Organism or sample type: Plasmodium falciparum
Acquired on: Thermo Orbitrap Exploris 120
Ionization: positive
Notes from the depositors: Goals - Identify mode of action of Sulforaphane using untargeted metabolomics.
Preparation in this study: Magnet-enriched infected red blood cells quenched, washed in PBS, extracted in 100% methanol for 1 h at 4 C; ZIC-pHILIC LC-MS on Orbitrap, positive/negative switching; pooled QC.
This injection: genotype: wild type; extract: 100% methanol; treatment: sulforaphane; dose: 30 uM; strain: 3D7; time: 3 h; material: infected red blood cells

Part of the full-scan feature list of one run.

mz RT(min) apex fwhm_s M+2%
465.338 13.61 2.5e5 34 -
405.200 13.61 2.3e5 51 -
453.327 13.64 8.2e5 56 -
398.325 13.64 6.4e5 60 -
340.241 13.64 2.9e5 15 -
81.045 13.65 8.9e5 83 -
340.246 13.65 6.8e5 23 -
102.128 13.65 4.8e5 38 -
227.168 13.65 3.7e5 29 -
276.196 13.68 1.1e6 51 -
226.905 13.68 4.0e5 22 -
340.774 13.68 2.5e5 25 -
209.165 13.70 5.7e5 59 -
75.502 13.72 2.3e6 6 -
72.081 13.72 1.5e6 7 -
453.364 13.72 8.5e5 71 -
497.337 13.72 2.9e5 39 -
469.339 13.72 2.3e5 67 -
104.107 13.73 8.1e5 4 -
164.930 13.73 2.6e5 16 -
340.249 13.78 7.8e5 11 -
75.502 13.79 2.2e6 5 -
229.182 13.79 3.7e5 55 -
266.897 13.79 2.8e5 23 -
180.105 13.81 2.3e5 79 -
72.081 13.82 1.7e6 7 -
227.677 13.82 9.7e5 57 -
89.107 13.82 4.0e5 37 -
227.170 13.82 3.6e5 36 -
186.912 13.82 3.5e5 20 -
716.559 13.82 3.0e5 7 -
376.849 13.82 3.0e5 13 -
310.878 13.84 4.1e5 16 -
713.559 13.84 3.2e5 6 -
446.323 13.84 2.3e5 42 -
204.913 13.85 5.7e5 16 -
270.885 13.85 4.1e5 17 -
621.384 13.85 3.9e5 45 -
383.218 13.87 2.9e5 36 -
445.165 13.87 2.3e5 18 -
779.336 13.89 6.5e5 5 -
472.376 13.89 3.0e5 17 -
716.391 13.89 2.3e5 10 -
713.307 13.90 3.6e5 7 -
779.245 13.90 3.4e5 21 -
72.081 13.92 1.5e6 6 -
349.767 13.92 7.8e5 42 -
616.177 13.92 4.1e5 47 -
399.145 13.92 2.5e5 17 -
598.418 13.92 2.3e5 47 -
714.810 13.93 1.8e6 14 -
779.519 13.93 1.1e6 17 -
206.654 13.93 1.0e6 8 -
779.883 13.93 7.2e5 7 -
659.902 13.93 6.2e5 8 -
142.939 13.93 4.8e5 12 -
627.433 13.93 4.1e5 58 -
340.773 13.93 3.2e5 12 -
952.299 13.93 2.5e5 10 -
156.077 13.95 1.1e6 24 -
779.427 13.95 9.4e5 22 -
262.888 13.95 5.2e5 8 -
289.097 13.95 4.9e5 42 -
857.268 13.95 4.5e5 6 -
122.081 13.95 4.3e5 32 -
164.920 13.95 4.3e5 14 -
715.144 13.95 4.3e5 14 -
356.255 13.95 3.2e5 24 -
276.728 13.95 3.2e5 25 -
343.307 13.95 2.7e5 53 -
714.893 13.96 1.8e6 11 -
779.792 13.96 9.5e5 12 -
714.392 13.96 6.4e5 15 -
456.353 13.96 4.2e5 68 -
713.809 13.96 3.1e5 17 -
284.870 13.96 2.9e5 9 -
198.149 13.96 2.7e5 58 -
777.971 13.96 2.6e5 8 -
342.265 13.96 2.5e5 41 -
314.220 13.96 2.5e5 13 -
299.220 13.96 2.3e5 37 -
428.276 13.96 2.2e5 24 -
418.291 13.98 1.1e6 27 -
779.610 13.98 8.9e5 19 -
614.421 13.98 6.9e5 68 -
697.542 13.98 5.1e5 63 -
713.142 13.98 2.6e5 6 -
285.241 13.99 2.3e6 105 -
714.977 13.99 1.2e6 15 -
413.289 13.99 1.0e6 35 -
471.354 13.99 9.4e5 120 -
725.573 13.99 8.5e5 31 -
272.233 13.99 6.6e5 48 -
660.057 13.99 4.0e5 5 -
857.169 13.99 3.1e5 10 -
857.870 13.99 3.0e5 11 -
952.744 13.99 2.5e5 6 -
158.096 13.99 2.4e5 22 -
679.463 13.99 2.3e5 41 -
714.559 14.01 1.5e6 18 -
857.470 14.01 5.2e5 18 -
659.979 14.01 4.0e5 16 -
778.336 14.01 2.9e5 11 -
780.065 14.01 2.7e5 15 -
857.970 14.01 2.4e5 13 -
89.071 14.02 1.7e6 43 -
779.701 14.02 1.1e6 17 -
659.826 14.02 6.8e5 10 -
857.670 14.02 5.6e5 8 -
371.265 14.02 4.9e5 117 -
307.212 14.02 3.0e5 24 -
710.054 14.02 2.3e5 11 -
72.081 14.04 1.8e6 7 -
171.113 14.04 1.2e6 130 -
714.476 14.04 1.1e6 16 -
462.349 14.04 7.8e5 50 -
600.405 14.04 5.9e5 62 -
413.790 14.04 4.7e5 47 -
713.475 14.04 4.7e5 10 -
227.183 14.04 4.4e5 82 -
778.153 14.04 3.5e5 16 -
259.165 14.04 2.7e5 40 -
374.237 14.05 2.2e6 51 -
613.417 14.05 1.9e6 119 -
724.570 14.05 1.7e6 29 -
104.071 14.05 1.1e6 49 -
857.370 14.05 6.6e5 16 -
659.748 14.05 6.4e5 12 -
713.391 14.05 5.2e5 9 -
779.974 14.05 4.6e5 5 -
659.593 14.05 4.1e5 9 -
475.873 14.05 3.4e5 20 -
713.726 14.05 3.2e5 13 -
340.749 14.05 3.0e5 29 -
680.013 14.05 2.4e5 23 -
857.771 14.05 2.3e5 11 -
243.170 14.05 2.2e5 54 -
699.256 14.05 2.2e5 178 -
778.427 14.05 2.2e5 24 -
75.613 14.07 1.0e6 95 -
285.743 14.07 7.6e5 66 -
348.257 14.07 3.5e5 52 -
279.093 14.07 3.0e5 21 -
327.682 14.07 2.7e5 29 -
483.313 14.07 2.3e5 17 -
696.538 14.08 1.4e6 94 -
239.139 14.08 3.8e5 38 -
713.307 14.08 3.1e5 11 -
462.851 14.10 5.4e5 41 -
453.370 14.10 4.1e5 55 -
340.277 14.10 4.0e5 40 -
412.797 14.10 4.0e5 33 -
308.091 14.10 3.7e5 32 -
780.156 14.10 3.1e5 24 -
348.773 14.10 2.7e5 49 -
659.515 14.10 2.4e5 10 -
599.402 14.12 1.8e6 57 -
72.081 14.12 1.5e6 5 -
432.307 14.12 1.3e6 44 -
389.255 14.12 5.4e5 74 -
697.522 14.12 3.8e5 94 -
715.227 14.12 3.8e5 9 -
144.927 14.12 3.7e5 11 -
476.374 14.12 3.4e5 5 -
355.223 14.12 3.1e5 32 -
454.848 14.12 3.1e5 31 -
100.112 14.15 7.0e5 107 -
331.254 14.15 2.8e5 16 -
103.123 14.15 2.4e5 33 -
196.878 14.15 2.3e5 7 -
88.076 14.16 1.3e6 89 -
160.901 14.16 6.2e5 13 -
78.956 14.16 2.9e5 13 -
349.265 14.18 1.9e6 51 -
853.969 14.18 3.4e5 10 -
705.222 14.18 3.0e5 7 -
282.840 14.18 2.7e5 10 -
779.610 14.19 7.4e5 4 -
340.246 14.21 8.9e5 46 -
453.323 14.21 8.9e5 64 -
453.360 14.21 8.0e5 47 -
227.168 14.21 4.7e5 45 -
526.373 14.21 3.8e5 37 -
679.542 14.21 3.4e5 25 -
227.181 14.21 3.2e5 40 -
216.868 14.21 3.2e5 11 -
433.310 14.21 2.8e5 42 -
298.814 14.22 5.4e5 11 -
538.163 14.22 3.2e5 34 -
760.220 14.22 2.3e5 170 -
212.852 14.22 2.2e5 7 -
372.249 14.25 5.8e5 138 -
74.096 14.28 2.2e6 53 -
626.234 14.28 2.2e5 37 -
72.081 14.30 1.2e6 8 -
129.102 14.32 3.3e5 78 -
180.105 14.33 2.8e5 15 -
84.911 14.35 2.5e5 25 -
74.096 14.36 2.0e6 10 -
360.236 14.36 4.0e5 7 -
